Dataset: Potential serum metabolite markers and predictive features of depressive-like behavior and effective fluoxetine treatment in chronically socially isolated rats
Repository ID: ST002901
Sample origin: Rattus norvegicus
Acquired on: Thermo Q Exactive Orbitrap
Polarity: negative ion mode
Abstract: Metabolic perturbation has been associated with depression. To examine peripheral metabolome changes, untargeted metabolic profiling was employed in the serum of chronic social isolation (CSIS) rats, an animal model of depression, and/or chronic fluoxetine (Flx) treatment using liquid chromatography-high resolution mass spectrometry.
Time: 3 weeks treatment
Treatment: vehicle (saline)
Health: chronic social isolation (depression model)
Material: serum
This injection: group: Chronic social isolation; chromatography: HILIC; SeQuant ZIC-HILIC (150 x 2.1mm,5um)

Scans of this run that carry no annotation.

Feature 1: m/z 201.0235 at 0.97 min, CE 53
(79.9577 36); (106.0437 27); (121.0673 100); (201.0236 45)

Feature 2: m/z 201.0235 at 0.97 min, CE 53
(79.9576 38); (80.9572 3); (80.9656 3); (106.0434 6); (107.0469 22); (121.0671 10); (122.0705 100)

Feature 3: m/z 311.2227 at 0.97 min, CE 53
(79.9577 44); (119.0516 71); (133.0672 7); (183.0129 100); (184.0207 3); (197.0284 13); (249.2222 5); (311.2215 17)

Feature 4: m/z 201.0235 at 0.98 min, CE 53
(79.9577 4); (81.9535 32); (81.9623 4); (106.0435 29); (121.0671 100); (123.0731 8)

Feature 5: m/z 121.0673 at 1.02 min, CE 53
(106.0438 23); (108.0230 11); (114.9147 7); (121.0673 100)

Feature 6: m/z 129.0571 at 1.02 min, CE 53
(50.9257 3); (84.9437 6); (85.0299 5); (85.0662 6); (101.0619 5); (106.0481 4); (109.8428 3); (122.1350 3); (129.0570 100)

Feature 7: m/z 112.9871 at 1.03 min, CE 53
(68.9958 100); (112.9871 5)

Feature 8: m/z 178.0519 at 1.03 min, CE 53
(132.0466 6); (134.0625 97); (178.0520 100)

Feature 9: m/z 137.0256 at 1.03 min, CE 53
(65.0397 7); (93.0355 100); (137.0257 16)

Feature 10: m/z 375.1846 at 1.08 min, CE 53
(50.8786 45); (51.2123 44); (79.9578 100); (83.5298 53); (102.4652 38); (127.6963 46); (152.4034 42); (263.4186 50); (276.6984 44)

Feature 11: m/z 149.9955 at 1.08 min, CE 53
(66.0223 29); (105.9040 29); (106.0057 80); (149.9956 100)

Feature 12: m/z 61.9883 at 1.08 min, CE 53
(61.9883 100)

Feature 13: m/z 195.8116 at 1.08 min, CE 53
(50.2422 4); (56.6433 4); (91.9761 5); (124.4844 5); (160.8430 100); (195.8122 28)

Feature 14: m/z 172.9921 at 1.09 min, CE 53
(79.9576 10); (93.0355 100); (172.9922 24)

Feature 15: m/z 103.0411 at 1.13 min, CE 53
(59.0138 100); (73.0297 26); (75.0009 20); (91.9751 47)

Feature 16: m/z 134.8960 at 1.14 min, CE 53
(63.4771 9); (99.9269 49); (113.5224 9); (134.8961 100)

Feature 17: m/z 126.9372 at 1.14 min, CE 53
(51.3073 49); (51.9148 58); (54.5419 43); (60.4419 53); (60.8728 44); (82.9465 100)

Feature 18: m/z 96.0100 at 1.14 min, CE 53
(50.0033 67); (64.6823 15); (68.0141 100); (77.4948 14); (85.2338 13); (96.0100 46)

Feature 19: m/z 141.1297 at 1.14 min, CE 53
(80.4933 28); (85.0662 37); (113.0986 36); (141.1301 100)

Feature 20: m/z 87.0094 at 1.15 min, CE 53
(51.5256 86); (53.0893 92); (58.3174 84); (71.6404 100); (77.4391 98)

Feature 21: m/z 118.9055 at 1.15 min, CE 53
(95.2719 89); (102.3316 100)

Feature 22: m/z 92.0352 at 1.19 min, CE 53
(52.7305 19); (92.0352 100)

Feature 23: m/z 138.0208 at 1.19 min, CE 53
(60.0090 8); (86.1187 6); (108.0231 57); (138.0209 100)

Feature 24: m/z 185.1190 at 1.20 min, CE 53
(53.8013 36); (59.0138 52); (59.1257 46); (60.3594 40); (67.1836 45); (74.1122 43); (74.9290 40); (142.1331 100); (169.6983 51)

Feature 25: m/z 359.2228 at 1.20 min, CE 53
(76.7394 34); (103.4938 32); (103.6278 32); (187.9674 33); (194.6006 33); (359.2231 100)

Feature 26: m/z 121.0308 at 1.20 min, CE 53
(54.9071 9); (91.9736 15); (108.0229 12); (121.0309 100)

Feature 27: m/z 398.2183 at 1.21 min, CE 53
(54.9801 58); (61.9883 74); (83.1019 51); (91.9753 100); (364.1880 67)

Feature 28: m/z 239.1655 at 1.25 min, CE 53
(58.5963 75); (58.6775 89); (63.3505 86); (85.8834 97); (153.7094 100)

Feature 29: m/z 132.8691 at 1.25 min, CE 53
(55.5097 25); (58.8708 20); (59.5476 22); (62.7187 24); (70.1696 23); (93.4330 25); (100.0087 23); (108.0822 26); (123.3690 26); (132.8690 100)

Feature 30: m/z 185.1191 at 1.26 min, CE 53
(59.0137 100); (73.0193 19); (76.9158 19); (91.9749 32); (101.9847 20); (143.0511 47); (147.0463 46); (147.1828 21); (172.0545 53)

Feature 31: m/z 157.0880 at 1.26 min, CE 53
(57.0378 15); (59.0137 100); (82.8981 17); (91.9745 27)

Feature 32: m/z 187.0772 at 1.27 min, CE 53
(59.0136 42); (79.0574 12); (84.0710 13); (107.0773 14); (129.0386 15); (137.9422 15); (143.0517 41); (147.0466 28); (172.0539 23); (187.0772 100)

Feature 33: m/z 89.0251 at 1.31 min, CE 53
(56.7140 2); (71.0139 2); (89.0250 100)

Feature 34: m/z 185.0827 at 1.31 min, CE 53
(60.0911 76); (70.0787 72); (99.0996 85); (167.1086 100)

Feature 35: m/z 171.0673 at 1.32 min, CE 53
(80.8720 72); (82.2874 78); (171.0672 100)

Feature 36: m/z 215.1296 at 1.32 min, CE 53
(78.9192 100); (86.9673 24); (153.1292 38); (154.0709 25); (172.9557 25); (215.1294 73)

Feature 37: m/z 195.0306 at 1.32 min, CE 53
(65.0397 47); (91.0196 73); (91.9744 59); (92.0774 45); (109.0304 57); (131.0441 48); (195.0298 100)

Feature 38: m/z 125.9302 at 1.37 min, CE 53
(52.2451 35); (64.5830 41); (79.8217 35); (115.9230 39); (122.3658 48); (125.9300 100)

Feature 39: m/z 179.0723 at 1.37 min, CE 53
(59.0137 100); (66.9559 32); (86.0256 38); (135.0829 82)

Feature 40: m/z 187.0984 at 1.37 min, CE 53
(57.0344 5); (97.0669 13); (123.0830 9); (125.0985 100); (141.1298 6); (143.0516 14); (187.0985 77)
